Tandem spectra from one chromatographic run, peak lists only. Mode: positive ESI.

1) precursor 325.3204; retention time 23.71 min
strong (15-100%): 90.0654,95.0857,97.1017,99.8729,109.1013,123.1167,135.1170,136.8420,138.9889,156.9988,165.1617,207.0510,225.0602,225.8945,230.1213,273.2483,308.1613

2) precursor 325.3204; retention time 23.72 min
strong (15-100%): 161.1028,243.1436,257.1163,267.1714,307.2538,308.1779
weak (0-15%): 123.0369,169.0332,191.0384,215.2104,237.1133,241.2010,255.2988,265.2501,273.2117,283.1754,288.9049,297.3036

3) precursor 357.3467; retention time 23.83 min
strong (15-100%): 115.0388,287.0071
weak (0-15%): 110.1033,112.0065,133.0481,162.9203,177.8794,221.9486,230.7557,285.0110,286.0104,339.2654

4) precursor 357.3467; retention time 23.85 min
strong (15-100%): 259.0559,269.0302,339.1200,340.3885
weak (0-15%): 151.1177,156.1778,211.2379,217.1745,218.1295,241.0766,261.1373,287.0691,297.2659,299.1540,311.1151,315.1612,329.0875,348.2871

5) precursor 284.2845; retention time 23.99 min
strong (15-100%): 249.1642,267.2605
weak (0-15%): 109.1413,123.0717,126.0791,143.0577,157.1738,164.0374,171.0956,179.1114,186.1443,200.1197,214.1829,247.2717,248.2455,249.7889,266.3150,268.0202

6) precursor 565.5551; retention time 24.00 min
strong (15-100%): 282.1991,283.2087,284.2745
weak (0-15%): 248.1284,265.2639,266.2205,267.2425,268.2874,281.3434,284.9228,309.3388,327.4054,424.8557,505.3967,547.4158,548.3159,556.2551

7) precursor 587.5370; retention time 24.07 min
strong (15-100%): 304.3104,306.3192,341.3266,342.3749,395.4319,396.4079,446.6663,447.3582,489.4140,527.2028,542.4155,545.3132,569.5413,570.5260
weak (0-15%): 302.0894,303.1167,321.1558,578.8234

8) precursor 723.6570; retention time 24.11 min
strong (15-100%): 184.0724,301.2527,301.7536
weak (0-15%): 148.1906,218.2133,258.1255,264.7974,330.9844,341.0704,387.9090,681.4777

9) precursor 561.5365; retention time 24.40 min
strong (15-100%): 123.0504,311.1285,325.3334,339.2437,341.3536,447.1743,477.2024,501.4329,503.4798,533.3345,543.6144,544.6390,552.2603
weak (0-15%): 142.0257,173.1300,175.1105,379.2783,415.2939

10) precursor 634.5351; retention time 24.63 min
strong (15-100%): 133.0854,165.0306,177.0899,184.0725,353.1872
weak (0-15%): 100.0418,133.0641,151.0739,183.9588,215.8079,216.0351,247.2041,297.1248,410.3820,493.3861,579.2620,614.1870,626.0445

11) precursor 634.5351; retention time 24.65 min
strong (15-100%): 353.1310,579.3701,616.5877
weak (0-15%): 173.0546,293.2170,294.3396,323.2996,328.2083,398.4381,412.0909,448.4637,502.5076,546.1801,549.2061,560.5961,591.1570,598.5113,602.4338

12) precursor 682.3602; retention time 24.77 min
strong (15-100%): 297.2041,311.3271,312.2798,341.3788,345.2062,359.1555,398.3634,406.8257,417.1185,510.1960,623.4583,637.4313,638.4795,639.2891,646.5955,650.2798,653.4090,664.0490

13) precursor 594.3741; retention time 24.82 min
strong (15-100%): 341.2587,464.2887,482.3049
weak (0-15%): 141.9888,237.1799,309.3126,310.2384,340.0399,392.3058,421.2490,453.3133,466.3868,531.2661,575.5261,576.3848,577.3904

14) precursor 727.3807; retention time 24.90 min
strong (15-100%): 184.0521,488.2646,522.5862,579.2747,628.3709,629.4539,644.5128,667.3578,668.4403,681.7045,708.6021,709.5410,710.4320
weak (0-15%): 389.4394,438.1962,638.5364,642.3619,663.5369

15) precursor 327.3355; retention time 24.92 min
strong (15-100%): 189.1073,251.0583,253.0466,267.2738,281.1799,299.2184,309.1900,310.1324
weak (0-15%): 98.9340,223.2741,279.2052,291.3047

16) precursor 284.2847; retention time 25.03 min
strong (15-100%): 249.2110,267.2306
weak (0-15%): 129.0525,142.1216,143.1035,150.1989,151.1488,164.1496,165.1940,167.1804,186.1755,213.2029,214.1895,228.1633,242.2252,247.2790,248.2489,266.2570

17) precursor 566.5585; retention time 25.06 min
strong (15-100%): 425.3257
weak (0-15%): 95.0854,97.1013,109.1011,110.0597,123.1165,137.1319,159.0648,184.0738,267.2678,268.2712,283.2833,294.3145,298.3463,310.3094,340.0056,341.3036,392.2924

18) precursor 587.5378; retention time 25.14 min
strong (15-100%): 197.0793,447.3079,489.3544,531.2613,544.3098,545.2800,587.5380
weak (0-15%): 90.9355,122.8571,133.0870,206.0557,217.2711,234.8958,252.8260,368.9328,411.7191,503.6770,539.5891

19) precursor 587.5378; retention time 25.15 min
strong (15-100%): 261.7531,311.1778,392.3191,489.5363,502.0995,527.2670,531.3248,545.3416,569.4103,570.3465
weak (0-15%): 197.1168,263.9878,325.2277,463.4938,490.5772,529.3372,532.3065,542.8572

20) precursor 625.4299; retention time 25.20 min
strong (15-100%): 341.2997,406.2836,407.1793
weak (0-15%): 184.0645,227.1029,283.3302,313.0377,340.1101,349.1973,369.2556,497.4288,499.4435,561.0969,569.3063,580.6427,589.7539,598.6173,608.0193

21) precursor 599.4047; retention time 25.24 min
strong (15-100%): 219.1738,220.1772,221.1803
weak (0-15%): 90.0357,94.9410,110.0798,133.0862,141.1667,163.1118,227.2006,271.2598,271.8212,336.1180,353.1879,400.3855,433.0289,477.9082

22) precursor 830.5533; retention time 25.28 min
strong (15-100%): 183.9663,794.5565,812.5685
weak (0-15%): 419.2729,478.4224,496.3427,611.5759,629.5031,644.5627,645.6602,671.5580,672.5361,673.5955,689.5466,813.5637

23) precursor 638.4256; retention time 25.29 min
strong (15-100%): 283.2630,284.2664,311.2942,312.2972
weak (0-15%): 95.0857,218.1164,298.0847,299.0875,337.0229,338.0273,372.1208,373.1243,394.0929,395.0897,527.1851,541.4068,559.4191,583.2452

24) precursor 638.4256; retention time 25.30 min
strong (15-100%): 311.3346,355.2479,583.3089
weak (0-15%): 245.1883,298.1265,299.1197,312.3809,356.4264,372.3291,373.2830,383.1487,451.4625,465.2152,526.8472,554.3008,582.2028,607.2360,621.4108

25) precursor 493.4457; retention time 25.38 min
strong (15-100%): 133.0518,229.0304,265.0615,283.1904,299.2899,309.0350,375.3849,421.4746,432.7983,449.3150,465.2886
weak (0-15%): 177.0899,221.1843,223.2512,373.4249,377.4474,408.3446,482.2427

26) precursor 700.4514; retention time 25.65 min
strong (15-100%): 184.0152,298.3716,377.1234,422.2210,430.4138,434.2368,436.5197,438.3583,540.9430,588.6035,603.5377,607.4901,639.3795,641.4976,650.4012,681.6090,682.4767,684.5287

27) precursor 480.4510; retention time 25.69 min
strong (15-100%): 417.2882,435.2716,462.3392,463.4245
weak (0-15%): 225.1280,239.0935,306.3468,307.1605,312.2400,339.4211,340.3217,408.7576,421.2919,424.8673,425.4955,436.2944,445.0433,464.7900

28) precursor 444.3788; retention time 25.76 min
strong (15-100%): 381.3905,399.3645,426.4149,427.2877,429.1171,444.3750
weak (0-15%): 165.0252,269.2622,288.1099,302.2505,311.2530,313.2329,325.3599,326.2588,347.4038,386.1649,410.2938,428.4746

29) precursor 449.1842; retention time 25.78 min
strong (15-100%): 242.9333,417.1744
weak (0-15%): 146.9557,150.9817,164.9754,212.9436,294.3443,295.2790,299.0846,361.1411,393.0956,431.3727,432.3156

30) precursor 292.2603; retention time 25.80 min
strong (15-100%): 232.1256,257.2374,274.2196,275.1512
weak (0-15%): 145.1392,147.0912,147.9947,152.1407,162.0882,184.1138,194.2199,207.1498,208.1756,214.2195,222.2308,239.2567,249.0081,250.2559

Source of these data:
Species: Mus musculus
Acquired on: LTQ Orbitrap Velos
Sample: extract: MPLEx chloroform/methanol, lipid phase; time: 1 days; material: brain cortex; strain: C57BL/6J; treatment: West Nile virus E218A mutant; method: LC-MS/MS lipidomics, positive mode, C18 150 mm
Project: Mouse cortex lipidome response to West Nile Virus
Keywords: omics, lipidomics, WNV
